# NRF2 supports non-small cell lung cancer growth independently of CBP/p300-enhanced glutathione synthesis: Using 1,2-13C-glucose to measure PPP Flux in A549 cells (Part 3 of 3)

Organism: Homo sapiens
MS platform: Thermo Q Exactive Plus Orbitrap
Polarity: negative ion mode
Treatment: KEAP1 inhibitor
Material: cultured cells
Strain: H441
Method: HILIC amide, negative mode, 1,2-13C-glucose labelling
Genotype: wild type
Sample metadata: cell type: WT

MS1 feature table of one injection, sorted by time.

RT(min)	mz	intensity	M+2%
4.25	171.027	8.1e5	-
4.25	266.032	6.2e5	-
4.25	668.019	5.4e5	-
4.25	813.016	4.8e5	-
4.25	241.010	4.4e5	-
4.25	179.038	4.1e5	-
4.25	140.963	4.1e6	-
4.25	600.031	3.9e6	-
4.25	217.032	2.3e6	-
4.25	682.034	2.2e6	-
4.25	731.013	1.7e6	-
4.25	764.038	1.0e6	-
4.25	304.855	7.1e5	-
4.25	750.022	4.1e5	-
4.25	344.979	3.7e5	-
4.26	440.998	3.8e6	-
4.26	276.992	3.8e6	-
4.26	116.971	1.9e6	-
4.26	783.027	1.7e6	-
4.26	305.000	6.6e5	-
4.26	294.982	5.3e5	-
4.26	703.028	5.0e5	-
4.26	173.033	4.2e5	-
4.26	77.893	3.3e5	-
4.27	523.001	3.0e6	-
4.27	605.004	2.0e6	-
4.27	362.982	7.9e5	-
4.27	386.786	6.2e5	-
4.27	222.914	5.0e5	-
4.27	223.127	6.9e5	-
4.27	196.059	3.8e5	-
4.27	218.036	3.2e5	-
4.28	387.271	1.1e6	-
4.28	444.985	8.9e5	-
4.28	118.968	8.6e5	-
4.28	308.031	5.9e5	-
4.28	99.005	5.4e5	-
4.28	566.044	1.1e6	-
4.28	210.007	1.1e6	-
4.28	199.069	1.0e6	-
4.28	280.979	7.0e5	-
4.28	648.046	6.4e5	-
4.28	370.011	5.2e5	-
4.29	252.046	4.7e6	-
4.29	402.037	1.7e6	-
4.29	744.066	1.3e6	-
4.29	305.194	1.2e6	-
4.29	79.450	1.2e6	-
4.29	404.044	7.9e5	-
4.29	418.059	3.3e6	-
4.29	662.063	3.0e6	-
4.29	336.057	2.7e6	-
4.29	500.063	2.2e6	-
4.29	156.027	1.9e6	-
4.29	582.065	1.9e6	-
4.29	320.034	1.4e6	-
4.29	484.040	1.4e6	-
4.29	254.053	1.2e6	-
4.29	376.061	1.1e6	-
4.29	223.008	1.1e6	-
4.29	82.002	8.0e5	-
4.29	469.355	6.4e5	-
4.29	111.019	6.2e5	-
4.29	238.031	6.1e5	-
4.29	158.033	5.6e5	-
4.29	746.072	4.9e5	-
4.29	486.047	4.4e5	-
4.29	77.893	4.4e5	-
4.29	61.338	8.6e5	-
4.29	526.988	6.3e5	-
4.29	442.002	6.3e5	-
4.29	70.450	6.0e5	-
4.29	359.999	5.6e5	-
4.29	223.005	4.9e5	-
4.29	551.447	3.5e5	-
4.30	141.005	9.9e5	-
4.30	95.980	5.9e5	-
4.30	606.008	4.1e5	-
4.30	130.050	2.5e6	-
4.30	79.450	1.3e6	-
4.30	294.069	1.2e6	-
4.30	239.077	8.1e5	-
4.30	664.069	7.9e5	-
4.30	622.081	7.9e5	-
4.31	635.041	2.9e6	-
4.31	212.054	2.9e6	-
4.31	376.072	1.8e6	-
4.31	387.006	1.7e6	-
4.31	458.076	1.2e6	-
4.31	130.061	1.1e6	-
4.31	119.034	4.8e5	-
4.31	68.780	4.3e5	-
4.31	73.028	3.9e5	-
4.31	540.079	1.2e6	-
4.31	457.019	1.2e6	-
4.31	539.022	1.1e6	-
4.32	687.008	1.2e6	-
4.32	294.058	9.8e5	-
4.32	149.045	7.9e5	-
4.32	126.954	7.0e5	-
4.32	141.965	3.7e5	-
4.32	70.338	3.1e6	-
4.32	386.781	1.2e6	-
4.32	524.004	5.4e5	-
4.32	61.226	1.5e6	-
4.32	79.450	1.5e6	-
4.32	702.027	1.4e6	-
4.32	305.038	1.1e6	-
4.32	68.781	8.0e5	-
4.32	468.703	7.8e5	-
4.32	458.062	6.6e5	-
4.32	144.023	4.6e5	-
4.33	88.562	3.3e5	-
4.33	61.338	1.0e6	-
4.33	454.997	5.8e5	-
4.33	550.613	4.8e5	-
4.33	799.047	3.8e5	-
4.34	117.258	5.6e5	-
4.34	70.450	5.2e5	-
4.34	166.995	3.3e6	-
4.34	248.999	3.2e6	-
4.34	413.005	2.1e6	-
4.34	495.009	1.8e6	-
4.34	145.013	1.8e6	-
4.34	577.012	1.6e6	-
4.35	331.002	2.0e6	-
4.35	538.020	3.6e6	-
4.35	472.037	1.0e6	-
4.35	101.023	8.4e5	-
4.35	61.338	8.4e5	-
4.35	96.757	8.2e5	-
4.35	70.337	8.1e5	-
4.35	659.015	7.9e5	-
4.36	703.029	5.2e5	-
4.36	526.988	5.2e5	-
4.36	458.064	4.4e5	-
4.36	70.450	4.2e5	-
4.37	387.052	1.9e6	-
4.37	469.064	1.2e6	-
4.37	469.358	6.9e5	-
4.37	127.046	6.3e5	-
4.37	619.046	4.8e5	-
4.37	118.050	3.6e6	-
4.37	879.045	1.2e6	-
4.37	223.031	8.6e5	-
4.37	386.993	8.3e5	-
4.37	221.004	4.9e5	-
4.37	126.955	4.7e5	-
4.37	308.031	4.6e5	-
4.38	798.045	1.5e6	-
4.38	82.002	7.6e5	-
4.38	186.038	5.9e5	-
4.38	364.061	1.8e6	-
4.38	446.063	1.8e6	-
4.38	375.015	1.4e6	-
4.38	117.018	1.1e6	-
4.38	528.067	8.6e5	-
4.38	303.007	4.4e5	-
4.39	282.057	1.9e6	-
4.39	370.011	7.1e5	-
4.39	305.195	1.3e6	-
4.39	454.997	3.9e5	-
4.40	156.027	2.2e6	-
4.40	468.995	1.2e6	-
4.40	387.272	1.2e6	-
4.40	61.338	8.2e5	-
4.40	223.127	7.8e5	-
4.40	70.450	5.9e5	-
4.40	225.024	2.1e6	-
4.40	636.043	5.4e5	-
4.41	284.991	8.4e5	-
4.41	580.059	2.5e6	-
4.41	662.063	1.9e6	-
4.41	341.109	7.9e5	-
4.42	252.046	2.5e6	-
4.42	166.043	1.1e6	-
4.42	141.003	8.9e5	-
4.42	165.040	7.7e5	-
4.42	126.995	6.7e5	-
4.42	551.451	4.4e5	-
4.42	744.066	7.6e5	-
4.42	305.047	6.1e5	-
4.42	387.060	5.9e5	-
4.42	119.034	3.5e5	-
4.43	306.019	1.0e6	-
4.43	238.031	4.4e6	-
4.43	730.050	2.3e6	-
4.43	197.006	9.4e5	-
4.43	300.992	6.2e5	-
4.43	168.988	4.9e5	-
4.43	648.047	4.4e6	-
4.43	142.011	1.0e6	-
4.43	155.031	4.2e5	-
4.43	62.895	3.4e5	-
4.43	223.034	3.1e5	-
4.44	116.971	1.6e6	-
4.44	141.028	1.0e6	-
4.44	430.068	9.2e5	-
4.44	348.065	9.1e5	-
4.44	305.000	8.1e5	-
4.44	95.980	6.1e5	-
4.44	158.938	4.0e5	-
4.45	266.062	4.7e5	-
4.45	184.058	1.9e6	-
4.45	141.025	1.6e6	-
4.45	102.055	1.3e6	-
4.45	512.072	7.7e5	-
4.46	76.256	7.9e5	-
4.46	70.338	2.4e6	-
4.46	79.450	1.0e6	-
4.46	222.912	8.5e5	-
4.46	143.023	7.0e5	-
4.46	304.995	3.8e5	-
4.46	784.030	3.2e5	-
4.47	468.699	6.4e5	-
4.47	304.851	1.3e6	-
4.47	386.780	1.1e6	-
4.47	550.613	3.3e5	-
4.48	156.990	5.4e5	-
4.48	544.112	7.4e5	-
4.48	626.114	5.0e5	-
4.49	380.106	2.1e6	-
4.49	462.109	1.4e6	-
4.49	179.037	5.4e5	-
4.49	712.116	5.5e5	-
4.49	73.028	5.2e5	-
4.50	644.130	3.5e6	-
4.50	384.104	1.2e6	-
4.50	152.995	8.9e5	-
4.50	630.114	8.0e5	-
4.50	726.133	2.1e6	-
4.50	302.101	1.9e6	-
4.50	466.107	1.1e6	-
4.50	548.110	1.1e6	-
4.50	144.024	4.2e5	-
4.50	294.983	5.8e5	-
4.50	95.980	4.7e5	-
4.51	126.995	5.8e5	-
4.51	68.781	4.3e5	-
4.51	145.061	2.5e6	-
4.51	141.027	1.4e6	-
4.51	473.074	1.0e6	-
4.51	288.008	4.7e5	-
4.52	555.077	5.7e5	-
4.52	126.955	4.6e5	-
4.52	799.048	4.1e5	-
4.52	227.065	3.4e6	-
4.52	305.041	1.7e6	-
4.52	391.072	8.2e5	-
4.52	156.990	4.2e5	-
4.52	68.781	3.5e5	-
4.53	195.050	2.1e6	-
4.53	196.054	1.0e6	-
4.53	309.068	8.1e5	-
4.53	166.043	6.0e5	-
4.53	271.037	3.8e5	-
4.54	79.450	9.2e5	-
4.54	61.338	7.0e5	-
4.54	246.042	4.8e5	-
4.54	387.274	1.0e6	-
4.54	223.128	7.9e5	-
4.54	279.061	6.8e5	-
4.54	68.781	4.6e5	-
4.54	551.451	4.2e5	-
4.54	124.000	4.8e6	-
4.54	305.009	1.8e6	-
4.54	305.196	1.3e6	-
4.54	469.002	9.5e5	-
4.54	99.005	8.2e5	-
4.54	305.000	7.7e5	-
4.54	223.011	7.0e5	-
4.54	127.047	6.6e5	-
4.54	656.998	5.0e5	-
4.55	268.041	1.4e6	-
4.55	469.360	5.7e5	-
4.55	621.026	4.1e5	-
4.55	172.022	5.1e5	-
4.55	119.034	4.1e5	-
4.56	104.034	3.5e6	-
4.56	131.045	4.8e6	-
4.56	377.055	2.2e6	-
4.56	459.059	1.7e6	-
4.56	761.059	6.5e5	-
4.56	468.695	4.1e5	-
4.57	295.052	1.7e6	-
4.57	760.057	2.3e6	-
4.57	582.035	2.0e6	-
4.57	199.033	6.6e5	-
4.57	372.022	5.8e5	-
4.58	460.058	3.5e6	-
4.58	701.089	1.7e6	-
4.58	664.038	1.4e6	-
4.58	657.125	1.1e6	-
4.58	113.034	9.6e5	-
4.58	66.229	6.7e5	-
4.58	478.049	5.7e5	-
4.58	446.042	5.4e5	-
4.58	283.264	4.3e5	-
4.58	746.040	4.3e5	-
4.58	316.053	3.6e5	-
4.58	409.791	3.3e5	-
4.58	454.026	3.3e5	-
4.58	500.031	3.6e6	-
4.58	679.106	2.9e6	20
4.58	492.065	2.4e6	-
4.58	542.061	2.3e6	-
4.58	272.089	1.8e6	-
4.58	304.053	1.1e6	-
4.58	282.036	9.6e5	-
4.58	635.142	9.2e5	-
4.58	565.097	8.8e5	-
4.58	705.065	8.2e5	-
4.58	723.071	5.8e5	-
4.58	78.958	4.7e5	-
4.58	310.079	3.2e5	-
4.59	541.058	3.8e6	-
4.59	519.076	2.9e6	20
4.59	497.094	1.9e6	-
4.59	706.068	6.5e5	-
4.59	150.058	5.2e5	-
4.59	499.101	4.5e5	-
4.59	128.034	4.1e6	-
4.59	623.061	3.0e6	30
4.59	102.055	2.9e6	-
4.59	236.015	2.1e6	-
4.59	318.018	1.4e6	-
4.59	523.051	1.1e6	-
4.59	482.025	1.0e6	-
4.59	441.048	9.8e5	-
4.59	359.045	9.5e5	-
4.59	337.064	9.4e5	-
4.59	114.018	5.7e5	-
4.59	310.090	5.4e5	-
4.59	583.037	4.5e5	-
4.59	787.067	3.6e5	-
4.60	400.022	1.2e6	-
4.60	315.081	9.0e5	-
4.60	103.058	6.7e5	-
4.60	605.054	5.4e5	-
4.60	661.050	5.4e5	-
4.60	294.983	4.9e5	-
4.60	290.999	4.5e5	-
4.61	742.051	1.3e6	-
4.61	662.053	4.3e5	-
4.61	660.047	2.5e6	-
4.61	387.006	8.7e5	-
4.61	293.012	6.1e5	-
4.61	472.038	5.5e5	-
4.61	304.851	1.1e6	-
4.61	361.860	8.9e5	-
4.61	386.782	8.8e5	-
4.61	222.912	7.4e5	-
4.61	223.031	5.4e5	-
4.61	443.863	3.1e5	-
4.62	362.982	7.4e5	-
4.62	550.618	3.7e5	-
4.62	403.000	5.2e5	-
4.62	485.004	5.0e5	-
4.62	158.911	4.2e5	-
4.63	783.027	1.0e6	-
4.63	457.019	6.5e5	-
4.63	236.065	5.3e5	-
4.63	567.006	4.6e5	-
4.63	280.979	4.0e5	-
4.63	701.024	3.0e6	-
4.63	469.362	4.5e5	-
4.64	879.046	9.0e5	-
4.64	79.450	7.1e5	-
4.64	168.989	7.1e5	-
4.64	127.047	5.0e5	-
4.64	70.450	3.4e5	-
4.64	797.043	4.3e6	-
4.64	222.062	3.2e6	-
4.64	99.008	1.3e6	-
4.64	223.129	6.5e5	-
4.64	554.040	5.8e5	-
4.64	61.338	5.1e5	-
4.64	321.080	4.3e5	-
4.64	68.781	3.4e5	-
4.64	87.008	3.0e6	-
4.64	70.338	1.7e6	-
4.64	125.023	1.5e6	-
4.64	400.022	1.4e6	-
4.64	305.198	9.8e5	-
4.64	387.277	8.1e5	-
4.64	117.018	5.9e5	-
4.64	159.029	5.1e5	-
4.64	177.040	4.6e5	-
4.64	180.063	4.2e5	-
4.64	212.979	4.0e5	-
4.64	646.032	3.9e5	-
4.65	236.015	2.0e6	-
4.65	318.018	1.5e6	-
4.65	605.005	8.2e5	-
4.65	359.120	6.0e5	-
4.65	95.980	6.0e5	-
4.65	132.029	3.5e6	-
4.65	564.028	1.0e6	-
4.65	798.046	1.0e6	-
4.65	61.226	9.1e5	-
